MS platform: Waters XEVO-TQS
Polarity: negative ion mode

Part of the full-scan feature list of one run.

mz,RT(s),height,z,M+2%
208.960,560,2.4e6,-,-
197.180,560,2.1e6,-,-
154.478,560,1.8e6,-,-
632.412,560,1.5e6,-,-
293.145,560,1.1e6,-,-
154.542,562,1.8e6,-,-
208.576,562,1.4e6,-,-
287.063,562,1.4e6,-,-
94.360,562,1.0e6,-,-
154.734,565,3.2e6,-,-
253.133,565,1.7e6,-,-
175.029,565,1.6e6,-,-
59.786,565,9.1e5,-,-
232.775,568,1.6e6,-,-
286.999,570,1.0e6,-,-
120.866,570,8.2e5,-,-
293.337,573,1.5e6,-,-
96.793,573,1.5e6,-,-
114.656,573,1.3e6,-,-
338.917,573,1.2e6,-,-
119.009,576,4.7e6,-,-
185.080,576,1.6e6,-,-
311.198,576,8.3e5,-,-
421.111,578,1.2e6,-,-
450.878,578,1.1e6,-,-
253.005,581,1.5e6,-,-
255.758,581,1.2e6,-,-
310.685,581,8.7e5,-,-
173.300,583,1.9e6,-,-
424.952,583,1.5e6,-,-
140.585,583,1.2e6,-,-
253.261,583,1.2e6,-,-
140.713,586,2.0e6,-,-
398.771,586,1.6e6,-,-
252.813,586,1.2e6,-,-
151.981,586,1.2e6,-,-
631.964,586,1.1e6,-,-
267.218,586,6.6e5,-,-
398.707,589,1.9e6,-,-
118.497,589,1.8e6,-,-
292.889,589,1.8e6,-,-
293.273,589,1.8e6,-,-
76.433,589,1.3e6,-,-
198.781,589,1.2e6,-,-
398.579,589,1.1e6,-,-
324.769,591,1.7e6,-,-
292.825,591,1.4e6,-,-
632.476,591,1.4e6,-,-
292.953,591,1.3e6,-,-
179.575,594,2.1e6,-,-
119.329,594,1.6e6,-,-
399.155,594,1.2e6,-,-
266.705,594,1.0e6,-,-
398.835,597,1.7e6,-,-
266.833,597,1.3e6,-,-
633.628,597,9.2e5,-,-
481.027,597,8.9e5,-,-
421.047,599,2.2e6,-,-
499.079,599,2.2e6,-,-
136.936,599,1.4e6,-,-
265.489,599,9.6e5,-,-
397.426,602,1.8e6,-,-
197.244,602,1.6e6,-,-
156.911,602,1.4e6,-,-
498.503,602,1.4e6,-,-
498.951,602,1.3e6,-,-
196.732,602,1.2e6,-,-
281.365,602,1.1e6,-,-
180.407,602,1.1e6,-,-
293.209,605,2.0e6,-,-
421.176,605,1.8e6,-,-
253.133,605,1.5e6,-,-
241.098,605,1.2e6,-,-
241.930,605,1.1e6,-,-
498.631,610,1.9e6,-,-
293.081,610,1.8e6,-,-
136.104,610,1.7e6,-,-
324.769,610,1.7e6,-,-
284.502,610,1.6e6,-,-
180.343,610,1.4e6,-,-
424.760,610,1.2e6,-,-
399.091,610,1.1e6,-,-
180.279,612,2.5e6,-,-
324.577,612,1.7e6,-,-
253.326,612,1.5e6,-,-
266.961,612,9.9e5,-,-
253.261,615,1.7e6,-,-
252.813,615,1.4e6,-,-
269.394,615,1.3e6,-,-
252.877,618,2.2e6,-,-
425.528,618,1.7e6,-,-
76.433,618,1.4e6,-,-
269.074,618,1.3e6,-,-
297.114,618,1.1e6,-,-
269.266,618,9.4e5,-,-
116.640,620,3.6e6,-,-
498.567,620,2.5e6,-,-
398.963,620,2.0e6,-,-
311.326,620,1.8e6,-,-
296.922,620,1.8e6,-,-
325.409,620,1.7e6,-,-
576.660,620,1.7e6,-,-
479.875,620,1.5e6,-,-
398.771,620,1.4e6,-,-
397.042,620,1.3e6,-,-
632.540,620,1.3e6,-,-
453.246,620,1.2e6,-,-
477.571,620,1.2e6,-,-
399.411,620,1.1e6,-,-
353.256,620,9.8e5,-,-
576.724,620,9.6e5,-,-
451.646,623,3.4e6,-,-
253.197,623,2.2e6,-,-
269.138,623,2.1e6,-,-
479.747,623,2.0e6,-,-
241.866,623,1.5e6,-,-
631.964,623,1.4e6,-,-
498.311,623,1.4e6,-,-
59.979,623,1.3e6,-,-
198.781,623,1.3e6,-,-
226.886,623,1.1e6,-,-
274.644,623,1.0e6,-,-
420.919,626,2.7e6,-,-
150.445,626,2.2e6,-,-
576.404,626,2.0e6,-,-
632.732,626,2.0e6,-,-
196.924,626,1.7e6,-,-
633.436,626,1.6e6,-,-
421.816,626,1.6e6,-,-
227.142,626,1.6e6,-,-
170.932,626,1.1e6,-,-
604.312,628,2.0e6,-,-
632.028,628,1.9e6,-,-
339.237,628,1.9e6,-,-
324.705,628,1.8e6,-,-
281.109,628,1.6e6,-,-
421.304,628,1.5e6,-,-
226.822,628,1.4e6,-,-
292.761,631,1.9e6,-,-
268.818,631,1.4e6,-,-
241.418,631,1.3e6,-,-
399.347,631,1.2e6,-,-
264.657,634,2.8e6,-,-
498.375,634,2.7e6,-,-
451.774,634,2.3e6,-,-
227.334,634,2.1e6,-,-
452.542,634,1.7e6,-,-
575.828,634,1.6e6,-,-
156.655,634,1.2e6,-,-
292.889,634,1.2e6,-,-
451.966,636,2.3e6,-,-
498.695,636,2.0e6,-,-
136.232,636,1.9e6,-,-
266.961,636,1.5e6,-,-
293.017,639,3.2e6,-,-
498.439,639,2.4e6,-,-
451.902,639,2.2e6,-,-
268.946,639,2.1e6,-,-
499.079,639,2.0e6,-,-
452.478,639,2.0e6,-,-
632.156,639,2.0e6,-,-
420.855,639,1.8e6,-,-
293.273,639,1.5e6,-,-
479.939,639,1.3e6,-,-
155.246,639,1.2e6,-,-
633.244,639,1.2e6,-,-
452.030,641,2.9e6,-,-
173.236,641,1.9e6,-,-
252.941,641,1.4e6,-,-
324.577,641,1.4e6,-,-
266.833,641,1.4e6,-,-
479.619,644,3.0e6,-,-
480.003,644,2.0e6,-,-
240.778,644,1.8e6,-,-
292.633,644,1.7e6,-,-
338.661,644,1.5e6,-,-
604.376,644,1.4e6,-,-
604.248,644,1.3e6,-,-
480.643,644,1.1e6,-,-
498.887,647,2.3e6,-,-
284.566,647,1.8e6,-,-
198.973,647,1.7e6,-,-
197.180,647,1.6e6,-,-
268.882,647,1.5e6,-,-
226.950,647,1.4e6,-,-
421.240,649,2.5e6,-,-
425.208,649,1.9e6,-,-
576.468,649,1.6e6,-,-
480.515,649,1.6e6,-,-
196.604,649,1.2e6,-,-
281.045,649,1.1e6,-,-
180.151,652,2.7e6,-,-
498.951,652,2.6e6,-,-
576.276,652,1.9e6,-,-
576.020,652,1.7e6,-,-
339.365,652,1.7e6,-,-
241.226,652,1.6e6,-,-
242.186,652,1.4e6,-,-
479.107,655,3.7e6,-,-
480.195,655,3.2e6,-,-
425.272,655,2.3e6,-,-
292.953,655,2.0e6,-,-
632.284,655,2.0e6,-,-
420.919,655,1.8e6,-,-
449.789,657,1.0e7,-,-
478.595,657,9.3e6,-,-
478.531,657,8.6e6,-,-
478.915,657,5.9e6,-,-
449.597,657,3.2e6,-,-
141.289,657,2.7e6,-,-
479.683,657,2.3e6,-,-
480.387,657,2.2e6,-,-
479.875,657,1.9e6,-,-
452.286,657,1.9e6,-,-
631.900,657,1.5e6,-,-
632.540,657,1.3e6,-,-
479.427,660,3.7e6,-,-
180.087,660,2.9e6,-,-
179.575,660,2.8e6,-,-
339.173,660,2.5e6,-,-
576.340,660,2.1e6,-,-
264.593,660,2.0e6,-,-
576.532,660,1.7e6,-,-
498.311,660,1.5e6,-,-
266.641,663,2.2e6,-,-
452.222,663,2.1e6,-,-
269.202,663,1.9e6,-,-
575.956,663,1.9e6,-,-
576.084,663,1.7e6,-,-
185.144,663,1.4e6,-,-
398.579,663,1.2e6,-,-
632.092,665,2.2e6,-,-
292.889,668,3.2e6,-,-
632.220,668,2.3e6,-,-
338.853,668,2.0e6,-,-
135.591,668,1.8e6,-,-
280.981,668,1.7e6,-,-
116.512,668,1.6e6,-,-
451.262,670,5.6e6,-,-
451.326,670,4.3e6,-,-
479.491,670,3.0e6,-,-
311.454,670,2.9e6,-,-
296.986,670,2.5e6,-,-
575.892,670,1.4e6,-,-
453.438,670,1.2e6,-,-
451.518,673,3.4e6,-,-
176.694,673,1.5e6,-,-
266.961,673,1.5e6,-,-
311.518,673,1.4e6,-,-
179.959,676,2.5e6,-,-
339.301,676,2.4e6,-,-
338.597,676,2.0e6,-,-
632.668,676,1.8e6,-,-
240.842,676,1.7e6,-,-
296.922,676,1.7e6,-,-
632.604,676,1.6e6,-,-
297.114,676,1.2e6,-,-
480.131,678,2.4e6,-,-
241.098,678,1.8e6,-,-
576.148,678,1.7e6,-,-
293.145,678,1.6e6,-,-
253.133,678,1.5e6,-,-
311.005,681,4.0e6,-,-
480.515,681,2.5e6,-,-
151.405,681,2.2e6,-,-
199.037,681,1.5e6,-,-
338.981,684,3.4e6,-,-
136.168,684,3.2e6,-,-
226.950,684,2.6e6,-,-
281.301,684,2.1e6,-,-
227.142,684,1.5e6,-,-
311.262,686,4.3e6,-,-
632.412,686,2.6e6,-,-
232.647,686,2.1e6,-,-
632.476,686,2.1e6,-,-
198.653,686,1.7e6,-,-
197.052,689,5.0e6,-,-
479.363,689,4.3e6,-,-
498.631,689,3.1e6,-,-
255.758,689,2.9e6,-,-
184.888,689,2.4e6,-,-
398.835,689,2.1e6,-,-
293.209,689,2.1e6,-,-
179.575,689,2.1e6,-,-
480.067,689,1.9e6,-,-
453.118,689,1.9e6,-,-
480.323,689,1.8e6,-,-
479.235,692,3.8e6,-,-
76.433,692,3.4e6,-,-
264.657,692,3.1e6,-,-
267.089,692,2.3e6,-,-
297.178,692,2.2e6,-,-
118.497,692,2.1e6,-,-
240.906,692,2.0e6,-,-
241.162,692,1.8e6,-,-
95.128,694,1.0e7,-,-
449.661,694,5.8e6,-,-
284.310,694,4.3e6,-,-
420.983,694,3.5e6,-,-
227.206,694,3.0e6,-,-
266.897,694,2.2e6,-,-
179.639,694,2.1e6,-,-
425.464,694,2.0e6,-,-
284.566,694,1.9e6,-,-
576.468,694,1.8e6,-,-
479.939,694,1.8e6,-,-
253.069,697,2.5e6,-,-
498.951,697,2.4e6,-,-
420.599,697,2.4e6,-,-
269.010,697,1.9e6,-,-
576.404,697,1.7e6,-,-
220.868,697,1.6e6,-,-
325.281,699,4.3e6,-,-
264.977,699,4.3e6,-,-
264.721,699,3.9e6,-,-
253.005,699,2.0e6,-,-
119.265,702,5.6e6,-,-
421.240,702,3.9e6,-,-
284.438,702,3.5e6,-,-
198.845,702,2.3e6,-,-
175.029,702,2.3e6,-,-
136.232,702,2.3e6,-,-
220.804,702,2.2e6,-,-
292.761,702,2.1e6,-,-
499.079,702,2.0e6,-,-
695.396,702,1.7e6,-,-
310.877,705,3.2e6,-,-
240.778,705,3.1e6,-,-
338.725,705,2.7e6,-,-
452.030,705,2.5e6,-,-
498.887,705,2.2e6,-,-
632.348,705,2.2e6,-,-
280.789,705,1.6e6,-,-
76.945,707,9.0e6,-,-
76.625,707,7.5e6,-,-
76.881,707,7.4e6,-,-
77.201,707,6.2e6,-,-
420.791,707,3.2e6,-,-
632.284,707,1.8e6,-,-
196.412,707,1.7e6,-,-
77.009,710,9.2e6,-,-
77.073,710,7.9e6,-,-
119.009,710,6.3e6,-,-
119.201,710,5.2e6,-,-
77.265,710,3.6e6,-,-
421.304,710,3.1e6,-,-
421.432,710,3.0e6,-,-
498.759,710,1.9e6,-,-
119.329,713,3.7e6,-,-
180.023,713,3.5e6,-,-
264.849,713,3.4e6,-,-
421.111,713,3.2e6,-,-
310.685,713,3.0e6,-,-
325.473,713,3.0e6,-,-
265.297,713,2.5e6,-,-
421.368,713,2.1e6,-,-
451.774,713,2.0e6,-,-
220.676,713,1.6e6,-,-
94.552,715,9.4e6,-,-
94.488,715,7.5e6,-,-
264.913,715,5.2e6,-,-
173.300,715,3.3e6,-,-
451.646,715,3.1e6,-,-
339.045,715,3.0e6,-,-
498.439,715,2.8e6,-,-
421.047,715,2.7e6,-,-
451.838,715,2.6e6,-,-
498.375,715,1.9e6,-,-
220.612,715,1.9e6,-,-
292.633,715,1.9e6,-,-
256.655,715,1.6e6,-,-
278.869,715,1.5e6,-,-
118.817,718,5.8e6,-,-
118.881,718,5.6e6,-,-
136.040,718,3.7e6,-,-
420.919,718,3.1e6,-,-
135.527,718,2.3e6,-,-
220.868,718,2.2e6,-,-
424.760,718,2.2e6,-,-
199.101,718,2.0e6,-,-
116.512,718,1.6e6,-,-
76.689,720,8.3e6,-,-
172.916,720,7.9e6,-,-
197.116,720,4.3e6,-,-
172.404,720,4.3e6,-,-
324.705,720,3.7e6,-,-
311.198,720,3.5e6,-,-
451.582,720,3.1e6,-,-
204.927,720,2.7e6,-,-
310.621,720,2.6e6,-,-
292.825,720,2.6e6,-,-
220.740,720,2.4e6,-,-
158.639,720,2.4e6,-,-
269.266,720,2.2e6,-,-
241.226,720,2.1e6,-,-
398.643,720,2.0e6,-,-
479.811,720,1.9e6,-,-
205.055,720,1.8e6,-,-
76.561,723,6.4e6,-,-
154.734,723,5.7e6,-,-
